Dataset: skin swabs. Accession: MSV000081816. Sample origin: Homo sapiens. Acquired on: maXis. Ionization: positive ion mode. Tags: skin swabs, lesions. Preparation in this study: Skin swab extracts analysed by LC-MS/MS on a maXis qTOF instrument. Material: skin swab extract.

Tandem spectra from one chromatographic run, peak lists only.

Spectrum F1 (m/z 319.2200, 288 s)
strong (>30%): 319.2243 273.2198 301.2156 255.2096
medium (5-30%): 199.1444 274.2251 193.1209 191.1389 263.1605 302.2175 147.1147 123.1136 185.1285 256.2131
weak (<5%): 245.2236 201.1635 173.1310 109.0980 217.1213 105.0690 215.1760 213.1628 171.1124 107.0864 179.1080 214.1738 187.1442 145.1030

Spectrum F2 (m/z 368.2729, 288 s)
strong (>30%): 167.1032 321.2108 349.1939 331.1990 333.1998 236.1004 167.0763 303.1951
medium (5-30%): 366.2725 185.1390 317.1704 321.2362 107.0834 96.0875 257.1954 340.8783 330.2249 109.0976 275.1880 333.2232 349.1596 298.1835 226.1769 323.3202 323.2136 325.1454 325.2247 353.1804

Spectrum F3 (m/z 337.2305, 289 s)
strong (>30%): 273.2173 291.2300 319.2271 245.2248 337.2341 301.2146
medium (5-30%): 274.2227 255.2086 320.2273 246.2269 302.2173 123.1147 193.1218 139.1075 135.1138 173.1300 292.2263 137.1283 121.1050 271.2050 191.1366 147.1164 109.0987 201.1646 199.1433 256.2131 167.1145 257.2220

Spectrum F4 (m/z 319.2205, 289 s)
strong (>30%): 317.2079 319.2215 273.2216 255.2075
medium (5-30%): 253.1960 193.1226 271.2007 215.1405 274.2239 216.1436 133.0982 301.2103 199.1444 272.2126 257.1858 173.1263 257.2242 147.1114 254.1965 123.1126 243.2118 261.1484 317.1548 183.1118 197.1291 191.1420 300.2039 229.1947

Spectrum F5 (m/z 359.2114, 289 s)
strong (>30%): 357.1987
medium (5-30%): 207.0466 265.1627 83.0517 125.1283 319.2322 254.2522 305.1663 254.2028 89.0575 340.1928 305.2022 295.1507 175.0924
weak (<5%): 255.2300 89.9817 339.1901 265.0771

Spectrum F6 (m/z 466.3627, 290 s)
strong (>30%): 464.2950 463.7975 286.2723 226.2515 294.2393 389.1657 101.0642 362.1859 450.6734 147.1009 252.1058 445.1190 185.0973 187.0927 426.1302 374.3280 298.2733 464.3390 243.2437 275.1063 159.1022 427.7704 250.2210 315.1667 299.0598 286.7200 375.1808 278.1017

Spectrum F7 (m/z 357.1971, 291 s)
strong (>30%): 257.1820 175.0965 311.2343 355.1775 294.2440 107.0456 205.1200 237.1041 275.1937 341.1944
medium (5-30%): 233.7682 341.0536

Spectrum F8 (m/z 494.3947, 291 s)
strong (>30%): 494.4016
medium (5-30%): 300.2879 241.1768 476.3934 373.1351 357.0920 344.3100 432.3689 155.0746 206.0506 491.3123 250.8752 301.2979 429.1148 430.1414
weak (<5%): 355.1506 295.1602 482.7674 389.3632 433.3634 233.1336 354.9891 360.0799 199.1260 267.7049 133.0863 161.1127 438.2247

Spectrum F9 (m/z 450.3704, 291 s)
strong (>30%): 133.0825 388.3418 189.0929 443.7741 304.0865 335.2200 300.2803 447.2577 214.1849 256.2658 274.1513 281.0450 174.1081 296.1462 426.7362 429.1326
medium (5-30%): 225.1649 429.4986 448.3581 389.9516 102.0584 139.1476 192.1847 364.1331 101.0562 432.2528 431.3176 337.7895

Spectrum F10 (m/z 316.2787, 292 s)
strong (>30%): 271.2084 138.1288 257.1354 215.1398 250.2514 188.1191 283.2065 252.2550 197.1311 280.2606 201.1572 198.2133 299.2028 149.0532 193.1220 256.1419
medium (5-30%): 212.2284 272.2103 300.2049 253.1544 269.1858 198.1036 187.1445

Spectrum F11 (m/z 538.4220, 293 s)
strong (>30%): 300.2854 388.3331 511.8284 184.0393 149.0171 177.1075 535.3676
medium (5-30%): 429.1090 256.2610 424.6702 147.0996 206.0538 344.3123 314.2603 364.1836 146.0970 139.0667 219.0784 521.0545 325.1607 389.3442 87.0420 536.3802 89.0554 101.0588 473.1501 305.1116 333.1649

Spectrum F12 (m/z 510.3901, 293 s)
strong (>30%): 508.3822 242.2448 269.1526 507.8239 87.0422 177.1089 429.1214 307.1927 134.0893
medium (5-30%): 375.1177 191.0989 131.0703 287.2749 133.0853 316.8482 486.1561 308.1840 253.1887 154.0209 243.2437 462.3918 262.1742 171.0648 254.2062 147.1045 471.7556 140.0674 409.1848

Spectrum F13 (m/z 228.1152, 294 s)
strong (>30%): 228.1167
medium (5-30%): 209.9928 188.0002 204.1104 187.1439

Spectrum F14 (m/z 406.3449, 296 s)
strong (>30%): 212.2350
medium (5-30%): 103.0746 255.2485 228.1264 234.1259 345.1657 171.1364 254.2074 278.8859 321.1096 371.1528 140.9820 336.0225 390.2659 233.0625 133.0825 374.1690 333.2083 342.2055 255.1690 379.1741 347.2125 404.2095 386.3516 193.0490 361.1569 239.1366
weak (<5%): 255.0167

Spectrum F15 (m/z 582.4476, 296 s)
strong (>30%): 582.4557 177.1104 89.0587 131.0676 206.0503
medium (5-30%): 161.1209 133.0857 432.3711 166.0856 473.1413 500.3140 430.1268 281.0965 300.2044 579.3677 297.1772 447.7291 515.3572 176.0787 103.0387 256.1258 220.1410 576.0744 525.5941 360.0917 243.1438 321.1239 361.0735

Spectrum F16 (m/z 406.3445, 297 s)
strong (>30%): 212.2358 404.3359 201.1054 331.1554 318.1171 227.0636 365.1543
medium (5-30%): 183.1693 343.0371 383.2363 274.1972 214.0861 332.9434 376.3091 90.9718 322.9575 177.1165 136.0796 399.0990 396.2675 327.1042 393.2832 213.2007 193.0440 290.2175 251.1969 238.2109 402.7191

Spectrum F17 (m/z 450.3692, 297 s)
strong (>30%): 212.2349 436.3302 213.2367 133.0802 291.1590 332.8859 362.2280 381.1982 441.2198 411.2147 103.0756
medium (5-30%): 340.2072 447.1812 448.1840 285.1639 405.1478 387.2701 389.2701 355.1458 255.2270 299.2702 448.3107 369.2430 404.2957 297.1347 299.1895 369.1362 391.2036

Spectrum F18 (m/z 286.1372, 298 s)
strong (>30%): 201.0497 171.0402 143.0460 189.1237 249.1799
medium (5-30%): 186.1026 160.0637 269.2046 192.8491 246.0807 195.2040 255.1753 241.1895 284.1232 238.8185 267.8088

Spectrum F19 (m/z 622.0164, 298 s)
strong (>30%): 622.0244 133.0825
medium (5-30%): 193.0507 221.1322 177.1137 303.1457 540.0100 237.0743 451.2265 228.0696 329.0551 87.0411 510.2405 619.4306 319.7855 619.4594 290.9224 216.0908 238.0919 203.1282 392.0302 393.9640 206.0953 294.1697 301.1510 573.7033 134.0874 495.2451

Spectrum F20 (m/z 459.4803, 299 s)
strong (>30%): 230.2455 459.4828
medium (5-30%): 231.2471 230.2861
weak (<5%): 348.2928 167.0386 311.1252 425.2768 250.1512 429.7539 422.3062 237.0829 115.0804 438.2028 457.2682 123.0642 291.2072 401.2422 457.3354 101.0600 250.2598 413.3419 307.1031 411.3751 441.2666 336.2004

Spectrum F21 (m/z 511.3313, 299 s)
strong (>30%): 511.3325
medium (5-30%): 270.0426 133.0837 230.2434 403.1461 231.1400 387.1100
weak (<5%): 271.1519 172.0989 206.0523 468.3315 307.1830 497.3618 495.3868 187.1420 425.6913 147.1096 305.1732 89.0587 453.3268 101.0568 281.1608 177.1106 313.1351 164.0151 508.8338 437.3286 473.2884

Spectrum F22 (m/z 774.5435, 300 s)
strong (>30%): 774.5497 520.9983 177.1154 206.0722 437.1906 228.1232 89.0568 369.1470 125.0949 385.0833 587.7166 228.2272 605.2260 103.0361 453.2191 489.3518 620.8143 133.0808 223.1363 281.1040 427.2833 131.0686 221.1355 369.1709
medium (5-30%): 169.1569 436.2345 231.1263 657.1039

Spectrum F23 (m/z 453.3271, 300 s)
strong (>30%): 407.3261 201.1610 219.1723 235.1670 408.3309
medium (5-30%): 161.1312 187.1447 247.1709 215.1817 236.1719 199.1460 177.1621 436.3293 217.1916 409.3458 213.1605 145.1006 220.1808 147.1212 175.1490 191.1385 171.1139 435.3298 123.1152 216.1820 389.3381 109.0970 203.1782

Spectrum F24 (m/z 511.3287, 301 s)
strong (>30%): 511.3360
medium (5-30%): 453.3236 509.3353 201.1656 433.7339 189.1129 474.1395 139.0494 163.0978 374.7687 103.0675 151.0291 331.1687 491.3083 493.7863 247.1615 157.0788 350.6696 159.0997 147.1140 307.2029 217.1837 493.3356 333.0681
weak (<5%): 429.1075 325.2055 177.1092 244.1911

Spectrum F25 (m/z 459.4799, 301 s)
strong (>30%): 230.2456
medium (5-30%): 459.4847 231.2477 133.0844 161.1261 305.2672 103.0754 87.0421 457.2852 308.1862 439.2570 439.2930 213.2476 351.1592 265.1617 319.2090 379.3060 415.2096 178.0886 317.2140 131.0821 373.2137 393.1911 175.1194 347.1848 433.2447 329.1711 219.1625

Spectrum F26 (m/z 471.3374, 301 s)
strong (>30%): 453.3370 407.3256 247.1613 403.1101 440.2878 125.0959 101.0647 246.1219 387.1566 189.1519 191.1572 221.0850 425.3488 201.1706 425.7198 469.3020 194.1164 191.0725 261.1871 193.0477 461.3031 341.0735 226.0998 429.1210 133.1006 401.1404 463.2463 146.1236

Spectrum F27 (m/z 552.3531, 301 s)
strong (>30%): 193.0478 385.0909 149.0223
medium (5-30%): 194.0520 511.3358 386.0943 533.1069 341.0591
weak (<5%): 342.0627 387.1079 133.0841 195.0524 536.3665 549.3810 359.0754 550.4271 505.3717 513.3566 512.3327 146.0878 357.2112 150.0349 228.1149 534.1035 149.0671 495.1398 121.0266 449.3085

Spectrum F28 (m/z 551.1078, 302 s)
strong (>30%): 193.0471 149.0216 385.0903
medium (5-30%): 533.1093 386.0917 194.0493 341.0623 534.1146 360.0800
weak (<5%): 511.3383 228.1217 150.0241 89.0563 346.2122 177.0994 342.0625 130.0550 429.1174 150.0587 313.0686 281.0920 345.1967 359.0822 438.2115 536.3619 192.8977 326.2268 489.0394

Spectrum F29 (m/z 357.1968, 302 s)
strong (>30%): 355.1725 326.0593 288.9164 162.1314 175.1010 193.0498 190.0107 292.9391 295.0531 255.1339 339.2149 265.9742 241.1210 242.0029 306.0960 285.2284 149.0211 213.1282
medium (5-30%): 213.1578 264.7308

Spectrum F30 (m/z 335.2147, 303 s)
strong (>30%): 317.2112 201.1629 271.2078 335.2197 247.1690
medium (5-30%): 318.2164 89.0578 215.1418 253.1903 93.0672 289.2163 243.2120 241.1583 272.2110 161.1270 205.1187 333.2084 273.2199 251.1340 229.1928 333.1797 270.1891 109.0647 109.1049 299.2029 302.2925 318.2684 275.2017

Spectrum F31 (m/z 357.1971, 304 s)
strong (>30%): 357.2023
medium (5-30%): 339.1890
weak (<5%): 98.9844 355.2147 313.0458 270.2027 355.2606 352.7579 237.0754 179.1021 355.1613 310.0172 133.0850 242.0494 255.1306 312.2649 272.1716 188.9956 341.3101 209.1493 323.2220 327.0566 296.9793 275.1962 193.0483 321.2014 121.0904 319.0721

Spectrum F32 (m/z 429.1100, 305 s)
strong (>30%): 429.1159
medium (5-30%): 385.0924 193.0475 341.0662 359.0756 194.0510 219.0800
weak (<5%): 133.0864 193.0164 269.0455 199.1436 403.0986 389.1788 191.0688 89.0572 386.0931 343.0866 237.0753 226.0549 297.0394 386.0782 238.0462 368.1783 291.1961 342.0723 222.0746 340.2361 205.1449

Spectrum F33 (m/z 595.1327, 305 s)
strong (>30%): 193.0455 385.0947 577.1286 578.1257 429.1141
medium (5-30%): 237.0732 133.0836 149.0254 430.1172 194.0474 380.2139 103.0729 592.4350 577.3173 115.0727 191.1285 270.1600 256.1191 176.0806 420.1830 194.0213 534.3228 477.2800 507.2638 579.1527 305.6697 89.0568 116.0760

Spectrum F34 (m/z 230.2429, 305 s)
strong (>30%): 230.2458
medium (5-30%): 155.1372 228.2656 210.9771 187.1087

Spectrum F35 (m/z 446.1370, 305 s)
strong (>30%): 429.1168 385.0881
medium (5-30%): 430.1224 359.0703 341.0588 233.1512 324.1425 163.1122 427.2681 125.1254 327.1032 314.1459 339.1826 237.0739 386.0935 395.2479 194.0508 193.0493 269.0361 254.2031 403.2287 381.2802 255.0204 380.2598 357.2014 385.2298 270.9590 387.0886

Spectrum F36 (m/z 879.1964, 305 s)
strong (>30%): 451.0997
medium (5-30%): 452.0937 675.1249 375.1812 365.2442 631.1055 736.0579 253.0980 449.2189 520.1811 377.0180 777.7231 484.2071 385.0887 759.0677 561.2725 555.2005 345.2004 635.0015 815.2239 413.3159 565.0379 578.1743 292.9151 362.0522 407.0175
weak (<5%): 544.2917 496.2144

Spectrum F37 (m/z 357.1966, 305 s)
strong (>30%): 357.1991 355.1990
medium (5-30%): 299.2226 320.2292 315.1919 278.2162 300.0914 296.2546 311.1899 271.0483 315.1260 274.2259 194.1199 355.1541 256.1302
weak (<5%): 295.1866

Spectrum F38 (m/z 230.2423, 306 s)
strong (>30%): 230.2458
medium (5-30%): 186.1110 198.0109 95.0875 207.0656 213.1481

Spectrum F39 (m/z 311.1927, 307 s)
strong (>30%): 98.9841 143.0103
medium (5-30%): 144.0137 277.2100 143.0680 85.1072 309.1750 101.0595 195.1145 292.2086 185.1316 283.1534 184.1241 228.1194 230.8956 293.2013 145.1653

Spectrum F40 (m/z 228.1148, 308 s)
strong (>30%): 228.1184
medium (5-30%): 211.1641 209.1560 145.9277 207.0270 142.0157 171.1181

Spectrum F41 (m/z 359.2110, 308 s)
strong (>30%): 357.1981 359.2157 131.0806 302.2262
medium (5-30%): 189.1195 343.1890 255.2258 245.1842 258.1074 254.2142 200.1234 186.1006 341.2110 313.1277 272.1257 244.0782 337.1287

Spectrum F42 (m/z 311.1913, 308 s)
strong (>30%): 143.0086 247.0940 197.0766
medium (5-30%): 222.1144 98.9797 293.1506 292.2177 268.1396 197.1279 309.1331 163.0713 179.1419

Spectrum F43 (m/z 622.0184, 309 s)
strong (>30%): 177.1072 217.1448 609.9482 193.0471 477.9761 311.2015 593.3582 458.0419 286.0821 87.0399 206.0544 514.3545 144.0727 347.1629 581.2431 238.1885 350.1351 247.9300 619.8892 372.2592 334.9313 558.0182 333.9332 471.7676 606.1176 325.1358 595.2391 87.0794

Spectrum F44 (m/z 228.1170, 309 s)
strong (>30%): 228.1189
medium (5-30%): 169.1567 199.9882 193.1262 184.0849 173.0704

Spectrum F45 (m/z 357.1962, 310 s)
strong (>30%): 357.1997
medium (5-30%): 339.1931 189.0340 355.1622
weak (<5%): 211.0967 212.0354 291.1425 247.8700 256.1241 262.0547 332.3077 132.9909 341.1998 299.1988 247.0259 281.0544 203.0835 355.3188 296.3260 230.0689 253.1069 256.2133 271.2022 353.7822 174.0615 355.2685 340.1820

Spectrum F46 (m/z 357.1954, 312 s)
strong (>30%): 339.1939 355.6826 320.2315 246.2228 163.0074 164.1514
medium (5-30%): 170.1064 315.1661 355.0925 340.2164 331.1969 244.1741 267.2031 355.2743 294.9611 335.1100 179.1406 336.8018 337.2231 319.0865 340.3555

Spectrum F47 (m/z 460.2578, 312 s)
strong (>30%): 415.2128 119.0832
medium (5-30%): 281.1388 135.0796 120.0898 416.2166 282.1433 415.0679 424.2383 219.1548 289.0884 283.1362 441.0794 219.1341 133.0798 457.2926 131.0822 185.1104 273.0972 452.8192
weak (<5%): 328.6619 129.0519 133.0699 145.0425 197.0793 269.2650 409.2908 362.1960

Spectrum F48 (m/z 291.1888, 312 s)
strong (>30%): 245.1879
medium (5-30%): 113.0942 246.2023 227.1779 271.1915 273.2133 270.0190 107.0432 147.1134 189.1538 275.1976 119.0824 175.1530 289.2514 289.2141 231.1655 247.1982 273.1930 262.0935 185.1190
weak (<5%): 212.1413 105.0695 173.1310 156.0896

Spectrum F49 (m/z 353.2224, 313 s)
strong (>30%): 167.1059 337.2329 351.2325 315.1945 290.2164 335.2220 253.1921 105.0701 319.2230
medium (5-30%): 159.1252 176.1516 288.2065 274.2708 121.0305 214.1267 291.2288 163.1474 169.0959 181.1176 131.0896 174.0114 273.2130 237.2164 215.1415 271.1997 338.2392 307.2456 241.1976

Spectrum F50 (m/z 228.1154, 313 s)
strong (>30%): 153.1257 81.0695 213.1450 109.0669 149.1362 209.1514
medium (5-30%): 107.0834

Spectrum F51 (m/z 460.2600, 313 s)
strong (>30%): 415.2121 119.0833 135.0780
medium (5-30%): 281.1363 416.2128 282.1372 120.0874 107.0820 91.0508 295.1205
weak (<5%): 417.2161 136.0823 351.2031 111.0432 119.1185 108.0849 301.1345 205.1431 415.2902 103.0783 177.1237 434.1794 450.8304 279.1445 280.0648 303.1213 450.3167 244.1266
